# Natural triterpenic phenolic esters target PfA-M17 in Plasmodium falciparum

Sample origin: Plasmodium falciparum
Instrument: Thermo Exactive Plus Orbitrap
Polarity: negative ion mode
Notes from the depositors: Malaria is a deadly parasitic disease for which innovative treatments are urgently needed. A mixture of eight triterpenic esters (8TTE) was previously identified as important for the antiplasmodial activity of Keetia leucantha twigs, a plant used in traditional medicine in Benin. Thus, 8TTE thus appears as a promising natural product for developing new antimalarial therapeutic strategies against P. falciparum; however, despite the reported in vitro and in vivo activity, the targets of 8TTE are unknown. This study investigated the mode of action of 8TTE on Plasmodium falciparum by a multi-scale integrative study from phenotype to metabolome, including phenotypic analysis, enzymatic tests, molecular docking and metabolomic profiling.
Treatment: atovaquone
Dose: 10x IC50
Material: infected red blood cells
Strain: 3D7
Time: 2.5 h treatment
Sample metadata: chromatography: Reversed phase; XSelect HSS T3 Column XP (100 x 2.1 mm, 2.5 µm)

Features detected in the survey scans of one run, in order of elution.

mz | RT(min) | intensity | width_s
481.327 | 20.83 | 2.7e6 | 6
258.207 | 20.84 | 1.8e6 | 5
445.306 | 20.84 | 1.7e6 | 4
337.286 | 20.84 | 1.6e6 | 28
392.244 | 20.84 | 1.2e6 | 5
414.313 | 20.84 | 8.3e5 | 7
793.604 | 20.84 | 5.0e5 | 3
750.634 | 20.84 | 4.9e5 | 4
477.315 | 20.85 | 2.1e6 | 5
407.267 | 20.85 | 1.8e6 | 6
469.327 | 20.85 | 1.7e6 | 15
404.268 | 20.85 | 1.5e6 | 5
743.589 | 20.85 | 1.4e6 | 3
740.589 | 20.85 | 1.2e6 | 4
432.312 | 20.85 | 1.1e6 | 5
476.318 | 20.85 | 1.1e6 | 5
378.337 | 20.85 | 1.0e6 | 6
456.343 | 20.85 | 7.0e5 | 6
458.314 | 20.85 | 5.3e5 | 11
598.442 | 20.85 | 4.9e5 | 6
251.249 | 20.85 | 4.7e5 | 6
412.270 | 20.86 | 3.9e6 | 5
470.367 | 20.87 | 6.3e5 | 7
407.327 | 20.88 | 2.3e6 | 8
451.317 | 20.88 | 1.6e6 | 23
779.625 | 20.88 | 5.3e5 | 6
453.332 | 20.88 | 3.4e6 | 6
656.521 | 20.88 | 8.1e5 | 5
653.521 | 20.88 | 7.8e5 | 7
482.359 | 20.89 | 8.2e5 | 10
397.343 | 20.90 | 5.1e5 | 6
346.240 | 20.91 | 3.5e6 | 5
390.247 | 20.91 | 2.9e6 | 5
342.264 | 20.91 | 2.7e6 | 6
429.332 | 20.91 | 2.6e6 | 6
443.304 | 20.91 | 2.2e6 | 7
692.557 | 20.91 | 1.2e6 | 5
471.379 | 20.91 | 1.0e6 | 7
569.452 | 20.91 | 8.1e5 | 4
443.384 | 20.92 | 2.0e6 | 5
389.251 | 20.92 | 1.4e6 | 5
430.280 | 20.93 | 3.0e6 | 5
483.379 | 20.94 | 1.6e6 | 6
324.254 | 20.94 | 7.4e5 | 6
363.241 | 20.94 | 6.7e5 | 6
447.335 | 20.94 | 6.2e5 | 7
269.223 | 20.95 | 1.2e6 | 5
435.285 | 20.95 | 1.0e6 | 6
417.288 | 20.95 | 5.6e5 | 8
250.144 | 20.95 | 5.0e5 | 5
404.304 | 20.96 | 1.2e6 | 5
368.327 | 20.96 | 8.8e5 | 5
376.262 | 20.97 | 1.4e6 | 5
461.322 | 20.97 | 7.1e5 | 8
262.181 | 20.97 | 6.2e5 | 7
343.259 | 20.98 | 2.2e6 | 7
481.400 | 20.99 | 2.1e6 | 6
336.254 | 20.99 | 1.3e6 | 6
453.369 | 20.99 | 1.3e6 | 11
499.374 | 20.99 | 8.5e5 | 7
369.311 | 20.99 | 7.1e5 | 6
319.215 | 20.99 | 6.7e5 | 7
512.442 | 20.99 | 6.7e5 | 11
390.289 | 20.99 | 6.2e5 | 5
475.329 | 20.99 | 5.9e5 | 5
624.530 | 20.99 | 5.5e5 | 5
325.183 | 21.00 | 1.7e6 | 8
414.333 | 21.00 | 4.7e5 | 7
388.266 | 21.01 | 6.8e5 | 6
334.238 | 21.02 | 2.9e6 | 6
567.484 | 21.02 | 2.6e6 | 5
389.263 | 21.02 | 1.4e6 | 6
578.489 | 21.02 | 6.9e5 | 5
359.291 | 21.02 | 6.1e5 | 8
625.526 | 21.03 | 4.6e6 | 4
344.259 | 21.03 | 1.4e6 | 5
568.432 | 21.03 | 1.1e6 | 6
405.311 | 21.03 | 5.2e5 | 7
343.296 | 21.04 | 1.3e6 | 5
493.364 | 21.04 | 6.1e5 | 9
568.468 | 21.04 | 5.8e5 | 11
465.332 | 21.05 | 4.2e6 | 6
258.207 | 21.05 | 7.7e5 | 5
496.374 | 21.05 | 6.2e5 | 8
399.358 | 21.06 | 1.7e6 | 8
448.306 | 21.07 | 5.9e5 | 5
568.504 | 21.08 | 9.1e5 | 12
544.267 | 21.08 | 5.4e5 | 5
373.262 | 21.09 | 2.2e6 | 6
337.285 | 21.09 | 2.2e6 | 8
387.322 | 21.09 | 5.8e5 | 5
367.296 | 21.11 | 1.3e6 | 6
457.364 | 21.11 | 6.6e5 | 10
475.391 | 21.12 | 2.3e6 | 5
399.322 | 21.12 | 2.3e6 | 7
377.280 | 21.12 | 8.0e5 | 8
332.224 | 21.12 | 6.8e5 | 5
519.398 | 21.12 | 6.2e5 | 5
474.395 | 21.12 | 5.8e5 | 5
469.363 | 21.13 | 4.3e6 | 11
